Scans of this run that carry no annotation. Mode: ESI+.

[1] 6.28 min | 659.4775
227.2019 (100), 659.4777 (19), 228.2051 (17), 641.4473 (11), 133.0868 (7), 89.0601 (5), 642.4507 (4), 177.1134 (2), 597.4200 (2)

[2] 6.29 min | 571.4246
227.2018 (100), 553.3951 (16), 228.2048 (16), 571.4248 (10), 554.3969 (5), 133.0868 (5), 89.0607 (4), 177.1134 (2)

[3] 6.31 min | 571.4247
227.2018 (100), 553.3944 (17), 228.2050 (15), 571.4251 (9), 554.3989 (5), 133.0871 (4), 89.0608 (3), 177.1134 (3)

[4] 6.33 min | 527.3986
227.2019 (100), 228.2046 (17), 509.3694 (17), 510.3727 (5), 527.3992 (5), 133.0863 (3), 89.0604 (3)

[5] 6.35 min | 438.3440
227.2018 (100), 228.2054 (15), 421.3172 (12), 438.3427 (3), 422.3225 (3)

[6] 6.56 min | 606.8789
606.8797 (100), 604.3951 (58), 89.0616 (53), 87.0457 (38), 177.1153 (31), 133.0871 (30), 247.2052 (27), 451.2247 (23), 325.2733 (22), 604.8894 (21), 605.3328 (20), 605.0458 (14), 85.1015 (14), 603.3595 (13), 333.2159 (13), 473.2842 (11), 507.3558 (10), 117.0925 (10), 109.1022 (9), 213.1584 (9), 95.0526 (9), 495.2701 (9)

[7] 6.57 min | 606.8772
606.8737 (100), 604.4028 (49), 605.3707 (39), 133.0875 (37), 177.1136 (34), 604.9050 (27), 121.0669 (24), 325.2761 (21), 87.0426 (20), 551.3609 (17), 89.0617 (16), 603.3934 (16), 605.0275 (13), 221.1437 (12), 603.3658 (12), 283.1781 (11), 117.0942 (11), 210.1202 (11), 604.6634 (10), 495.2485 (10), 215.1829 (10), 241.2181 (10)

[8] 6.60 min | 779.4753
779.4756 (100), 777.4910 (13), 776.5182 (10), 775.4935 (10), 776.4871 (8), 228.2051 (7), 325.2735 (7), 227.2022 (7), 777.4446 (5), 723.3979 (4), 133.0877 (3), 144.0753 (2), 481.2735 (2), 776.9356 (2), 229.2019 (2), 339.2708 (2), 543.3387 (2), 776.5779 (2), 187.1519 (2), 579.2892 (2), 600.4104 (2), 774.1383 (2)

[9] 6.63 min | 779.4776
779.4753 (100), 775.5196 (8), 228.2068 (8), 227.2013 (7), 777.4806 (6), 776.4735 (6), 723.3943 (4), 133.0889 (4), 776.5475 (3), 777.4407 (3), 89.0617 (3), 325.2713 (3), 177.1145 (3), 479.2592 (2), 777.8255 (2), 227.1756 (2), 734.4645 (2), 121.1043 (2), 777.3400 (2), 777.1830 (2), 721.3766 (2), 541.3128 (1)

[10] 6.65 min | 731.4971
227.2019 (100), 731.4950 (25), 228.2041 (21), 728.4008 (5), 133.0869 (4), 89.0614 (4), 431.3153 (3), 87.0453 (3), 159.1154 (3), 729.4857 (3), 205.1073 (3), 728.4604 (2), 173.1342 (2), 319.2487 (2), 168.1104 (2), 199.1287 (2), 229.2039 (2)

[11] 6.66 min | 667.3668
227.2014 (100), 667.3663 (94), 665.3901 (32), 607.3456 (20), 325.2708 (12), 487.3084 (12), 547.3319 (11), 427.2877 (10), 228.2029 (9), 488.3032 (9), 608.3509 (7), 307.2646 (6), 271.2258 (6), 548.3235 (5), 664.3834 (5), 664.4304 (5), 255.2386 (4), 633.4673 (4), 133.0818 (4), 449.2974 (4), 641.4329 (4), 133.1010 (4)

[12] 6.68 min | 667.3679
667.3664 (100), 227.2019 (76), 665.3848 (23), 607.3475 (17), 547.3258 (15), 608.3481 (11), 427.2827 (9), 228.2049 (9), 487.3080 (7), 133.0877 (7), 325.2710 (7), 664.3764 (6), 253.2199 (5), 177.1155 (4), 307.2650 (4), 87.0446 (3), 548.3260 (3), 89.0584 (3), 227.1694 (3), 605.3326 (3), 664.4177 (3), 663.3870 (3)

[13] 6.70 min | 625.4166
622.0301 (100), 227.2021 (38), 623.0306 (25), 245.9374 (6), 540.0050 (6), 228.2034 (5), 133.0835 (4), 331.9567 (3), 623.3615 (3), 325.2734 (3), 393.9672 (3), 247.9326 (3), 212.9139 (2), 351.9603 (2), 455.9831 (2), 558.0128 (2), 89.0619 (2), 269.9377 (2), 475.9980 (2), 289.9461 (2)

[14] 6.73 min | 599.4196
227.2016 (100), 228.2043 (19), 599.4199 (16), 133.0865 (3), 255.2336 (3), 229.2076 (3), 596.9012 (3), 89.0594 (2), 177.1148 (2), 553.4053 (2)

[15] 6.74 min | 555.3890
227.2019 (100), 555.3892 (18), 255.2333 (15), 228.2052 (12), 553.2990 (10), 133.0872 (5), 509.3667 (4), 89.0608 (3), 256.2365 (3), 552.8605 (3), 177.1159 (2), 493.2832 (2)

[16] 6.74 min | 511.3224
255.2328 (100), 511.3197 (87), 227.2018 (45), 133.0863 (19), 256.2352 (16), 228.2023 (12), 89.0609 (10), 166.0909 (8), 509.3057 (7), 117.0933 (7), 509.3463 (6), 257.2466 (5), 177.1124 (5), 500.3364 (4), 508.8356 (4), 265.1609 (4), 283.2655 (4), 221.1337 (4), 230.1891 (3), 316.2205 (3), 359.2513 (3), 175.1016 (3)

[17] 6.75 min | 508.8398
255.2331 (100), 227.2014 (77), 256.2384 (18), 507.2946 (13), 228.2059 (11), 133.0878 (9), 89.0607 (8), 500.3312 (5), 177.1127 (5), 465.3431 (4), 211.2083 (3), 508.8397 (3), 500.8235 (3), 497.8485 (3), 447.2685 (2), 466.3439 (2), 144.0772 (2), 85.1015 (2), 315.2201 (2), 131.0692 (2)

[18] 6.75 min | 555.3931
227.2017 (100), 228.2042 (19), 255.2340 (11), 555.3899 (10), 553.3282 (4), 133.0882 (4), 257.2268 (3), 509.3725 (3), 229.2086 (2)

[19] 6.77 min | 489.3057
489.3060 (100), 255.2327 (85), 256.2366 (19), 227.2029 (18), 133.0864 (12), 487.3608 (11), 177.1142 (8), 89.0615 (7), 486.2820 (6), 211.2114 (5), 487.3217 (4), 123.1189 (4), 87.0449 (4), 233.2289 (3), 210.1171 (3), 95.0848 (3), 486.8302 (3), 487.2842 (2), 478.3182 (2), 255.1859 (2), 413.2843 (2), 373.2215 (2)

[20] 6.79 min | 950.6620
255.2330 (100), 950.6619 (44), 256.2362 (22), 89.0595 (10), 133.0869 (8), 177.1107 (3)

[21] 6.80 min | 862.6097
255.2332 (100), 862.6086 (46), 256.2365 (17), 133.0871 (9), 89.0607 (4), 177.1129 (2), 845.5877 (2)

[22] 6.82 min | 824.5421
824.5433 (100), 255.2327 (4), 595.3344 (3), 820.5898 (3), 256.2365 (3), 257.2410 (1)

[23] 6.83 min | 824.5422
824.5434 (100), 255.2336 (4), 595.3294 (3), 256.2367 (3), 820.5892 (3), 257.2378 (2), 821.5944 (1)

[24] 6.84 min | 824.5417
824.5427 (100), 820.5941 (4), 255.2332 (4), 256.2365 (3), 595.3313 (2), 821.5900 (1), 257.2383 (1)

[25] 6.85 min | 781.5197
779.5127 (100), 781.5199 (10)

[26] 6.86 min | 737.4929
735.4877 (100), 737.4941 (10)

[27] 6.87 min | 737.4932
735.4875 (100), 737.4939 (10)

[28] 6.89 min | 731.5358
255.2332 (100), 731.5343 (21), 256.2373 (19), 713.5050 (7), 89.0603 (6), 133.0868 (5), 177.1122 (3), 714.5083 (3), 257.2395 (2)

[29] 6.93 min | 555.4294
255.2328 (100), 256.2361 (18), 537.3997 (17), 555.4301 (7), 538.4044 (6), 133.0876 (3), 89.0609 (3)

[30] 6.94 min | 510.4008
255.2330 (100), 256.2367 (20), 493.3738 (17), 510.3993 (11), 494.3789 (5), 227.2030 (3)

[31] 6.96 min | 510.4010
255.2333 (100), 493.3751 (21), 256.2363 (19), 510.4002 (15), 494.3795 (5), 133.0880 (2)

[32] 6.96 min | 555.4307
255.2330 (100), 256.2363 (17), 537.4001 (16), 555.4292 (7), 538.4037 (6), 133.0869 (3), 89.0603 (2)

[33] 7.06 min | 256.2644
256.2654 (100), 116.1066 (5), 88.0776 (5), 100.0787 (3), 247.0868 (2), 81.0692 (2), 89.0781 (2), 85.1042 (2), 200.1571 (2), 128.9504 (1), 199.1309 (1), 102.0908 (1)

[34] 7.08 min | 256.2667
256.2649 (100), 102.0923 (5), 170.1923 (4), 97.0669 (3), 239.1311 (2), 214.2179 (2)

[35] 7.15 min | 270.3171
270.3187 (100), 85.1038 (26), 155.1816 (13), 189.1021 (12), 225.1113 (11), 83.0849 (11), 211.0023 (10), 254.1293 (8), 251.1452 (5)

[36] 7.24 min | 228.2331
228.2343 (100), 83.0875 (5), 172.0757 (3), 158.9670 (3), 195.9535 (3), 187.9117 (2), 81.0700 (2), 166.0823 (2)

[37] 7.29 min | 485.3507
227.2059 (100), 148.1092 (89), 199.1207 (66), 99.0827 (64), 261.2194 (62), 313.2650 (62), 254.1745 (60), 121.1020 (57), 305.2534 (57), 163.1432 (53), 177.1105 (53), 137.0898 (51), 340.2019 (51), 165.0891 (47), 346.3267 (47), 201.1641 (43), 437.8471 (43), 215.1119 (42), 298.2110 (42), 483.3123 (42), 446.2574 (40), 323.2438 (38)

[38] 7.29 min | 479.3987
133.0882 (100), 479.3943 (87), 269.2458 (77), 270.2551 (72), 177.1114 (65), 376.8212 (57), 153.1246 (49), 95.0872 (45), 98.9847 (40), 293.1957 (39), 91.0793 (38), 146.0965 (36), 89.0655 (34), 123.1184 (34), 127.1367 (34), 458.3934 (34), 100.9322 (33), 245.2121 (30), 279.1512 (30), 283.1761 (30), 329.3151 (29), 121.1030 (26)

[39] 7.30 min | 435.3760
98.9849 (100), 377.2658 (20), 435.3809 (17), 173.1390 (17), 133.0814 (15), 253.2207 (14), 166.1607 (12), 198.0784 (12), 433.2773 (12), 351.8310 (12), 296.2665 (12), 196.1297 (11), 329.3038 (11), 116.9879 (11), 123.1190 (11), 254.2193 (11), 239.1476 (10), 283.2790 (10), 312.2959 (9), 399.2459 (9), 134.0859 (9), 236.2518 (9)

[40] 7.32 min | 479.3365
479.3315 (100), 283.2627 (70), 177.1204 (22), 133.0879 (20), 221.1346 (9), 328.2050 (9), 146.0968 (8), 228.1799 (8), 477.4167 (7), 269.2432 (7), 331.2021 (7), 477.3252 (7), 284.2629 (7), 421.2976 (7), 459.3983 (6), 121.0641 (6), 255.1617 (6), 90.0638 (6), 219.0929 (6), 285.2744 (6), 177.0873 (5), 464.1183 (5)

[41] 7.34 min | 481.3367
283.2635 (100), 133.0871 (32), 89.0601 (25), 479.3393 (19), 177.1149 (15), 284.2684 (15), 199.1261 (7), 269.2492 (6), 309.1870 (5), 221.1438 (4), 155.1032 (4), 415.2493 (3), 235.1219 (3), 124.0833 (3), 362.2339 (3), 90.0644 (3), 135.0919 (3), 293.2119 (3), 479.2882 (3), 479.2631 (3), 147.1182 (3), 307.0775 (3)

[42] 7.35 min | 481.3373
283.2635 (100), 133.0863 (24), 89.0610 (16), 284.2691 (13), 177.1162 (12), 479.3306 (8), 221.1410 (6), 102.0677 (5), 134.0887 (5), 239.2392 (4), 131.0696 (4), 178.1178 (4), 199.1293 (3), 285.2712 (3), 478.2983 (2), 87.0414 (2)

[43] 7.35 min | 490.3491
283.2641 (100), 284.2658 (25), 488.3032 (12), 171.1379 (11), 239.2366 (10), 89.0608 (8), 377.2114 (6), 221.1376 (6), 81.0703 (6), 133.0872 (5), 488.7988 (5), 172.1452 (4), 143.1095 (4), 177.1158 (4), 283.2186 (4), 254.1473 (3), 103.0379 (3), 95.0894 (3), 83.0882 (3), 459.2980 (3), 123.1168 (2), 144.0835 (2)

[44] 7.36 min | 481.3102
481.3079 (100), 283.2643 (94), 284.2676 (19), 133.0870 (17), 89.0601 (14), 177.1129 (13), 221.1417 (4), 239.2384 (4), 87.0440 (3), 131.0719 (2), 155.0998 (2), 479.3358 (2), 199.1295 (2), 188.1079 (2), 95.0854 (2)

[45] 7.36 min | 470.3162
283.2633 (100), 133.0873 (16), 284.2663 (14), 89.0594 (9), 95.0867 (8), 239.2381 (8), 188.1003 (7), 240.2396 (5), 166.0922 (5), 470.3193 (5), 265.1654 (5), 149.1339 (4), 254.1451 (4), 199.1313 (4), 97.0989 (3), 141.1668 (3), 283.1664 (3), 99.1237 (3), 177.1131 (3), 411.3260 (3), 425.2278 (3), 289.2839 (2)

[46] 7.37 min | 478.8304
283.2650 (100), 89.0603 (14), 284.2653 (11), 133.0869 (10), 177.1132 (7), 85.1021 (3), 221.1409 (3), 470.8232 (3), 239.2397 (2), 322.2421 (2)

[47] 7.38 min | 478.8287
283.2637 (100), 89.0607 (23), 133.0863 (15), 284.2667 (12), 177.1145 (9), 239.2364 (7), 470.3137 (5), 166.0982 (4), 95.0830 (3), 221.1433 (3), 85.1025 (3), 188.1051 (3), 470.8005 (3), 107.0704 (3), 99.1205 (2), 134.0881 (2), 377.2198 (2)

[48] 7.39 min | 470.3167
283.2654 (100), 284.2656 (30), 133.0855 (11), 166.0936 (8), 89.0608 (8), 144.0782 (8), 239.2400 (5), 131.0701 (5), 95.0872 (4), 285.2623 (4), 177.1106 (4), 377.2074 (4), 137.1286 (3), 240.2435 (3), 470.3179 (3), 139.1122 (3), 86.1070 (3), 83.0859 (3), 467.8148 (3), 467.3032 (3), 400.2434 (2), 313.1866 (2)

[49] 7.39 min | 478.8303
283.2636 (100), 89.0618 (17), 284.2660 (13), 239.2384 (9), 133.0880 (9), 255.2297 (8), 177.1130 (7), 470.3234 (4), 240.2414 (3), 223.1481 (2), 256.2335 (2), 83.0872 (2), 239.2043 (2)

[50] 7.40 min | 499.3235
499.3252 (100), 283.2623 (27), 284.2647 (6), 89.0615 (4), 497.3529 (3), 133.0883 (3), 232.1292 (3), 496.3082 (3), 497.3116 (2), 261.2545 (2), 221.1408 (2), 492.8493 (2), 239.2419 (2), 188.1115 (2), 441.3392 (2), 144.0808 (1), 285.2790 (1), 496.8076 (1), 102.0684 (1), 492.3358 (1), 199.1697 (1), 206.1455 (1)

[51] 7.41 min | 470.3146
283.2658 (100), 284.2688 (17), 239.2356 (11), 89.0617 (7), 188.1080 (6), 377.2124 (5), 421.2350 (5), 102.0677 (5), 109.1006 (4), 85.0988 (4), 351.2094 (4), 87.0495 (3), 416.3444 (3), 243.1516 (3), 420.2284 (3), 99.1175 (3), 441.2946 (3), 444.4032 (3), 81.0705 (3), 97.1016 (3), 453.3795 (3), 134.0858 (3)

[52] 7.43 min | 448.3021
283.2649 (100), 98.9853 (22), 255.2317 (22), 171.1378 (19), 83.0860 (12), 239.2366 (11), 281.1543 (10), 377.2195 (10), 428.2324 (7), 180.0812 (7), 371.3107 (7), 357.1641 (6), 133.0855 (6), 200.1024 (5), 284.2570 (5), 411.6510 (5), 315.1658 (5), 424.2737 (5), 443.2416 (5), 279.1053 (5), 283.2210 (5), 330.2485 (5)

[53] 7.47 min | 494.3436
255.2329 (100), 309.2809 (86), 89.0619 (41), 133.0854 (31), 177.1107 (27), 121.1048 (27), 310.2821 (24), 221.1432 (15), 235.7977 (15), 178.1155 (14), 256.2349 (13), 171.1371 (12), 283.2615 (12), 355.2781 (11), 435.3165 (11), 85.1055 (10), 131.0714 (10), 160.1208 (10), 263.1485 (10), 283.1907 (10), 109.0644 (9), 155.1029 (9)

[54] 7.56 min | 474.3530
283.2644 (100), 471.3194 (17), 284.2667 (15), 310.2838 (8), 177.1639 (7), 309.2776 (5), 471.2383 (4), 93.0698 (4), 114.0331 (4), 171.0520 (3), 311.2357 (3), 269.0268 (3), 95.0891 (3), 440.9989 (3), 293.2554 (3), 98.9844 (3), 193.1456 (3), 264.2533 (3), 307.2588 (3), 133.0886 (3), 291.2719 (2), 357.2645 (2)

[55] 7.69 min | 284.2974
284.2946 (100), 133.0854 (8), 88.0764 (7), 245.0404 (6), 123.1185 (6), 126.0957 (5), 203.8920 (5), 265.2514 (5), 163.1517 (5), 155.1124 (4), 129.0707 (4), 95.0883 (4), 109.0990 (4), 81.0699 (4), 83.0849 (4), 177.1639 (4), 97.0665 (4), 186.1555 (4), 227.1991 (4), 139.1136 (4), 167.1396 (4), 178.1660 (4)

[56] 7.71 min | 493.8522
283.2646 (100), 175.1340 (29), 284.2748 (22), 344.2695 (22), 133.0852 (21), 232.1349 (21), 276.1523 (19), 477.3677 (17), 243.1597 (17), 89.0573 (17), 117.0813 (15), 284.2325 (15), 157.1266 (14), 135.1048 (14), 485.3392 (14), 177.1094 (13), 190.1182 (12), 283.1808 (12), 233.1810 (12), 291.2187 (12), 185.1988 (11), 113.1349 (11)

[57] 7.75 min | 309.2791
309.2807 (100), 270.2796 (12), 268.2994 (10), 142.1565 (9), 111.1175 (6), 165.1286 (6), 101.0970 (6), 123.1181 (6), 85.1020 (5), 287.2522 (5), 291.3061 (4), 292.3009 (3)

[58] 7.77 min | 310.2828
268.3013 (100), 310.2814 (76), 86.0618 (63), 251.2053 (50), 97.1008 (46), 111.1117 (44), 83.0854 (37), 217.1951 (34), 247.2195 (29)

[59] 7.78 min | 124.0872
124.0880 (100), 81.0719 (8)

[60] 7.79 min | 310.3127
310.3120 (100), 83.0857 (24), 167.0913 (20), 119.0850 (15), 202.8640 (15), 79.0566 (15), 170.1562 (13), 184.1692 (13), 240.2321 (12), 128.1008 (12), 149.1312 (12), 180.1744 (12), 265.2594 (12), 270.8985 (12), 282.2820 (12), 239.1498 (11), 268.2987 (11), 291.1577 (11), 85.1012 (10), 99.0427 (10), 151.0965 (9), 125.0965 (9)

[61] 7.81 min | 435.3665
98.9849 (100), 227.1962 (9), 107.0820 (8), 124.0838 (8), 283.2704 (8), 116.9964 (6), 311.2885 (6), 296.3277 (6), 433.7385 (6), 313.2975 (6), 285.2811 (5), 123.1213 (5), 164.9875 (5), 231.0050 (5), 378.3071 (5), 433.4328 (4), 233.1594 (4), 433.2873 (4), 83.0858 (4), 292.0741 (4), 209.1337 (4), 229.0066 (4)

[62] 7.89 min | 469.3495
469.3520 (100), 171.1390 (16), 311.2978 (12), 227.2055 (11), 123.1180 (11), 217.2001 (8), 467.3057 (7), 349.3244 (7), 466.3336 (7), 220.1009 (6), 145.1208 (5), 81.0728 (5), 307.3003 (5), 264.2790 (5), 421.3523 (5), 208.0638 (5), 83.0865 (4), 445.2415 (4), 126.1359 (4), 177.1622 (4), 190.8986 (4), 87.0455 (4)

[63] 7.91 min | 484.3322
311.2945 (100), 312.2984 (30), 481.3535 (6), 297.7492 (5), 482.3576 (5), 377.2027 (5), 333.1871 (5), 81.0724 (5), 464.2708 (5), 89.0616 (4), 267.2724 (4), 314.2762 (4), 177.1131 (4), 313.2905 (3), 481.2418 (3), 83.0840 (3), 211.2020 (3), 365.2575 (3), 480.6667 (3), 124.1215 (3), 134.0894 (3), 166.1080 (3)

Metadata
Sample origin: Homo sapiens
MS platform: maXis
Study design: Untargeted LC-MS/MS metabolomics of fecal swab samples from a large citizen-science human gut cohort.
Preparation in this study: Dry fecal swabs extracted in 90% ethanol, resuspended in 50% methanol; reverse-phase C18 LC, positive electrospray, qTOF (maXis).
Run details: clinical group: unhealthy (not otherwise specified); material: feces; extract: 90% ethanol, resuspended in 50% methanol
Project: AmericanGut3K dataset
